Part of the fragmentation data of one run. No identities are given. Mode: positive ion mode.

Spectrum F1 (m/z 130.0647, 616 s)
strong (>30%): 74.0431 86.9435 102.1266 112.0915
medium (5-30%): 58.0301 85.0796 86.0659 98.0829 101.1393 113.0308

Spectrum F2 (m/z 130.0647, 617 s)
strong (>30%): 74.0651 86.9784
medium (5-30%): 85.0562 86.1178 98.0764 101.0782 102.1018 103.1091
weak (<5%): 57.0805 59.9186

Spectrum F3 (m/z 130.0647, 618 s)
strong (>30%): 74.0481 86.9838 102.0571
medium (5-30%): 85.0683 86.0252 101.0361 112.1274 113.1064
weak (<5%): 58.0633 99.0614

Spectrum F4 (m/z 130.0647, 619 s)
strong (>30%): 74.0726 87.0446
medium (5-30%): 85.0751 99.0552 101.1129 112.0854
weak (<5%): 58.0726 88.0655 100.1376 120.9607

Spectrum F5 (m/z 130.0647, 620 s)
strong (>30%): 84.0815 87.0225 102.1164
medium (5-30%): 85.1039 86.1174 98.0978 99.1022 101.1190 103.1346 113.1416

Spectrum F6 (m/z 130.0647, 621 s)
strong (>30%): 74.0718 87.0194 112.1230
medium (5-30%): 85.0387 86.0605 88.0918 99.1139 101.0351 103.0273 113.1499

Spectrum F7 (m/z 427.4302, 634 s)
strong (>30%): 357.4297 394.6662
medium (5-30%): 271.1535 381.3498 409.4473 412.8879
weak (<5%): 269.2563 353.4119 399.2511 410.3316

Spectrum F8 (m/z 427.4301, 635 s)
strong (>30%): 394.8990 413.4305
medium (5-30%): 409.3172
weak (<5%): 271.2320 337.8521 340.0645 367.2617 381.3408 410.3553 414.4438

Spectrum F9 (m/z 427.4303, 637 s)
strong (>30%): 409.4014 413.4804
medium (5-30%): 271.1603 315.1700 337.7917 381.2076 410.4067 412.8658 414.1353 415.1084

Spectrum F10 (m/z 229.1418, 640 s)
strong (>30%): 129.1032 147.1109 211.1750
medium (5-30%): 187.1902 193.1415 197.0900 201.1798
weak (<5%): 173.1983 183.1377 186.2118

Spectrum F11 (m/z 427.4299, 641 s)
strong (>30%): 339.3871 395.4771
medium (5-30%): 357.4404 394.8286 413.4671
weak (<5%): 271.1273 340.0850 399.3324 409.2337 410.3045

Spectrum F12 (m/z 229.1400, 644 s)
strong (>30%): 129.0807 147.0760 211.1646
medium (5-30%): 88.0915 111.0997 187.1213 193.0840 197.1935 201.1930 212.1505

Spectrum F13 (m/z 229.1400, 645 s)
strong (>30%): 129.1317 147.1343 211.1380
medium (5-30%): 111.1382 187.1421 193.1643 197.1179
weak (<5%): 183.1122 201.1800 212.1256

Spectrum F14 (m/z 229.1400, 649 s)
strong (>30%): 129.0665 147.0016 211.1112
medium (5-30%): 111.0829 117.1101 183.0685 187.0843 193.0943 197.0631 201.0812

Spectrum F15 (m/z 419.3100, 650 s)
strong (>30%): 391.2672 401.2767 402.3245
medium (5-30%): 127.0991 275.1061 306.3587 373.3633 374.3167 376.3192 404.3684

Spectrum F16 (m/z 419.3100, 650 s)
strong (>30%): 376.3116 391.2819 401.2922 402.3557
medium (5-30%): 275.2105 312.2104 373.2764 374.2554 375.2690 404.2610

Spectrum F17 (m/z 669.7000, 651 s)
strong (>30%): 604.4131 627.6819 638.8117 641.4405 651.4332 652.3284 660.1625
medium (5-30%): 551.5569 624.0795 647.6515

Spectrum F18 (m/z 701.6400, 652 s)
strong (>30%): 588.4073 656.4338 658.7432 673.3037 683.5389 684.4630
medium (5-30%): 556.2495 580.6304 589.3519 601.3822

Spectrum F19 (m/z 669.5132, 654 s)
strong (>30%): 646.6989 651.2836 652.3456 660.2207
medium (5-30%): 456.9257 603.0842 604.1618 616.0383 630.3450 654.9246

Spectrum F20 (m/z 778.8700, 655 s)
strong (>30%): 665.4185 700.3866 735.5129 750.5435 760.4056 761.4788 769.3261
medium (5-30%): 462.3500 650.4030 698.9808

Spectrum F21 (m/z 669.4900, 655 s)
strong (>30%): 539.6409 572.3393 604.3900 627.9953 641.4452 647.2432 652.3289 654.9587 659.8600 660.5390

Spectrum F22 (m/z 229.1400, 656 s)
strong (>30%): 129.0640 147.0594 211.1140
medium (5-30%): 111.1096 169.0036 187.0909 193.0626 197.1526 201.1687
weak (<5%): 88.0743

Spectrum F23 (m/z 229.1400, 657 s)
strong (>30%): 129.0512 147.0799 211.1331
medium (5-30%): 111.0557 169.1289 187.1724 193.1762 197.0915 201.1042 212.1910

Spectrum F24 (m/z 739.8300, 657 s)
strong (>30%): 627.5181 684.1547 689.4449 695.9050 705.2312 719.6913 721.2808 724.5742 725.4074 729.9187

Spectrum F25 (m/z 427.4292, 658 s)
strong (>30%): 395.4138 409.3388 410.3091
medium (5-30%): 271.1620 282.3177 299.2875 340.3739 381.2791 399.3250 413.4443

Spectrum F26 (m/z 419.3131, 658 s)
strong (>30%): 127.1378 275.3013 391.2882 401.3300 402.2933
medium (5-30%): 266.2906 293.2775 306.2276 375.3600 376.3129

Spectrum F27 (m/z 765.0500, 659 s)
strong (>30%): 636.4473 746.4490 747.4805 748.3883
medium (5-30%): 631.2950 651.3865 655.7550 676.8525 736.4716 755.5524

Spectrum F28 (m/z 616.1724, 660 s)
strong (>30%): 557.1930 557.9310
medium (5-30%): 543.4978 598.3257 601.2686
weak (<5%): 539.4598 542.7326 544.5144 555.9906 570.2698

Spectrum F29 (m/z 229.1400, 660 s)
strong (>30%): 129.0466 147.0733 211.0911
medium (5-30%): 111.0797 183.1631 187.1068 193.0924 197.1531 201.1270 212.1105

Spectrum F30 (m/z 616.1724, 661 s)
strong (>30%): 557.0896 557.8380
medium (5-30%): 543.5385 598.2857 601.1936
weak (<5%): 542.8389 544.5612 558.6723 570.1953 571.2653

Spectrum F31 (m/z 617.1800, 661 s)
strong (>30%): 544.9580 557.0563 557.9217 558.6899 598.7552
medium (5-30%): 546.9230 559.4796 570.7036 599.7751 601.7550

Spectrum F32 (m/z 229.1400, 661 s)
strong (>30%): 129.0889 147.0216 211.1209
medium (5-30%): 111.0595 141.1463 187.1061 193.0869 197.0992 201.1646
weak (<5%): 173.1236

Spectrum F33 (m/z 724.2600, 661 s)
strong (>30%): 594.4305 695.5991 705.4330 706.5051
medium (5-30%): 368.3863 605.4849 651.3529 673.6970 679.6234 707.4155

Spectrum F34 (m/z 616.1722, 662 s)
strong (>30%): 557.2352 557.9717
medium (5-30%): 543.6133 598.2633 601.2612
weak (<5%): 498.5782 542.9633 544.6368 558.6973 570.2966

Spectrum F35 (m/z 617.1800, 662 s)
strong (>30%): 557.1546 558.0606
medium (5-30%): 544.3450 545.7896 556.5514 598.5441 599.5905 601.5682
weak (<5%): 559.2663 570.7112

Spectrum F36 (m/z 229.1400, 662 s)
strong (>30%): 129.0215 147.0702 211.1238
medium (5-30%): 141.0630 187.0696 193.1183 197.1787 201.1624 214.1438
weak (<5%): 88.1080

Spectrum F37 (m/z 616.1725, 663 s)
strong (>30%): 557.2584 558.0027
medium (5-30%): 543.0962 543.7076 598.3605 601.3075
weak (<5%): 544.6649 558.7385 570.3218 571.3714

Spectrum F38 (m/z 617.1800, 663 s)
strong (>30%): 557.1083 558.1069 598.4778
medium (5-30%): 544.1597 545.5302 559.2017 599.5495 601.5288
weak (<5%): 546.8936 571.5222

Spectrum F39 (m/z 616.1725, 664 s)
strong (>30%): 543.8664 557.1103 557.8737
medium (5-30%): 598.3450 601.3183
weak (<5%): 498.6877 542.9399 558.7800 570.2917 571.3470

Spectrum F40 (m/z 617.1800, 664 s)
strong (>30%): 544.7737 557.1180 558.0977 598.4801
medium (5-30%): 546.6065 559.3182 599.5170 601.3957
weak (<5%): 570.4156 571.4639

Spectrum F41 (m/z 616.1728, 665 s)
strong (>30%): 557.2950
medium (5-30%): 543.7955 558.0488 598.3553 601.4125
weak (<5%): 539.6959 542.9149 544.9816 558.8051 570.2981

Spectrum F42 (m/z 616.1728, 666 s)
strong (>30%): 557.2605 558.0199
medium (5-30%): 543.0997 543.9144 598.3223 601.3362
weak (<5%): 498.7285 539.7375 558.7448 570.3222

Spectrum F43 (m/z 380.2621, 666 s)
strong (>30%): 210.0917
medium (5-30%): 139.0172 167.0579 181.0519 209.0977 279.2444 280.2430
weak (<5%): 153.0630 336.2953 362.3206

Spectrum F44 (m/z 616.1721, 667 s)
strong (>30%): 557.3060 558.0064
medium (5-30%): 543.5855 556.4413 598.2783 601.2356
weak (<5%): 542.8558 544.6037 570.2426 571.2670

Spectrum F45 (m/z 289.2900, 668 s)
strong (>30%): 106.1156
medium (5-30%): 88.1256 107.0951 270.3207 271.3391
weak (<5%): 89.0935

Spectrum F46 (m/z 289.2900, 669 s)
strong (>30%): 90.1004 188.2341 204.1112 205.0851 225.1812 229.2296 232.2541 233.2481 257.3093 287.1101

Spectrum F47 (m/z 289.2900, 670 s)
strong (>30%): 245.3100
medium (5-30%): 243.1983 257.1511 261.1801 262.3069
weak (<5%): 107.9002 187.1100 189.0631 247.2986 274.2030

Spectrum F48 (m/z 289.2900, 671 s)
strong (>30%): 88.1197 106.1337 271.3380
medium (5-30%): 102.1409 107.1116 244.2866 245.2895
weak (<5%): 202.1543 227.2361

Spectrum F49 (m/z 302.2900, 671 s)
strong (>30%): 132.1270 201.1762 202.1383 285.2681
medium (5-30%): 104.1102 131.1696 173.1502 183.1638 228.2462 246.2767

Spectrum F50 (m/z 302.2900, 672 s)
strong (>30%): 132.1463 201.1906 202.1564 285.3130
medium (5-30%): 104.1086 173.1868 183.1825 228.2643 246.2843
weak (<5%): 131.1475

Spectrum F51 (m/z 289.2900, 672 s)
strong (>30%): 106.1214
medium (5-30%): 107.1077
weak (<5%): 89.1270 202.2246

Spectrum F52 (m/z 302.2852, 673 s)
strong (>30%): 132.0940 201.1747 202.1682 285.2493
medium (5-30%): 104.0917 131.1163 173.1436 183.1538 228.2562 246.2469

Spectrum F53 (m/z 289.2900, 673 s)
strong (>30%): 106.1259 270.3347
medium (5-30%): 88.1173 271.3187
weak (<5%): 89.1061 107.1230

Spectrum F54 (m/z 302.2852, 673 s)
strong (>30%): 132.1123 201.1476 202.1459
medium (5-30%): 104.0779 131.1230 173.1444 183.1467 228.2570 246.2642 285.2252

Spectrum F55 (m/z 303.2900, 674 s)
strong (>30%): 104.1372 132.1277 201.1650 202.1465
medium (5-30%): 133.1016 158.1518 173.1376 176.1555 183.1654 246.2710

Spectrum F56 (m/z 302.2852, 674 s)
strong (>30%): 104.0940 132.0995 201.1605 202.1321
medium (5-30%): 131.1179 158.1484 173.1452 183.1461 246.2906 285.3071

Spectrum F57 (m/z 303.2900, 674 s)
strong (>30%): 104.1324 132.1171 201.1890 202.1654
medium (5-30%): 103.1370 131.1518 133.1175 158.1745 176.1736 183.1827

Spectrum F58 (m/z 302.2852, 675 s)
strong (>30%): 104.0800 132.1521 201.1947 202.1806
medium (5-30%): 103.1268 131.1386 158.1655 176.2140 183.1661 285.2922

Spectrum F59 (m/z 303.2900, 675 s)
strong (>30%): 104.1158 132.1049 201.1647 202.1564
medium (5-30%): 103.1364 131.1564 133.0988 158.1510 183.1589 246.2938

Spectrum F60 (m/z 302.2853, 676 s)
strong (>30%): 104.1173 132.1102 201.1703 202.1383
medium (5-30%): 103.0821 131.1170 158.1416 183.1454 246.2679 285.2731

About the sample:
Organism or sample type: Homo sapiens
MS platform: LTQ Orbitrap Velos (Thermo Scientific)
Material: maternal plasma
Project: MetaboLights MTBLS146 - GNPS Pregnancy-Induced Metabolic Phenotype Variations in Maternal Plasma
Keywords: Homo sapiens
MassIVE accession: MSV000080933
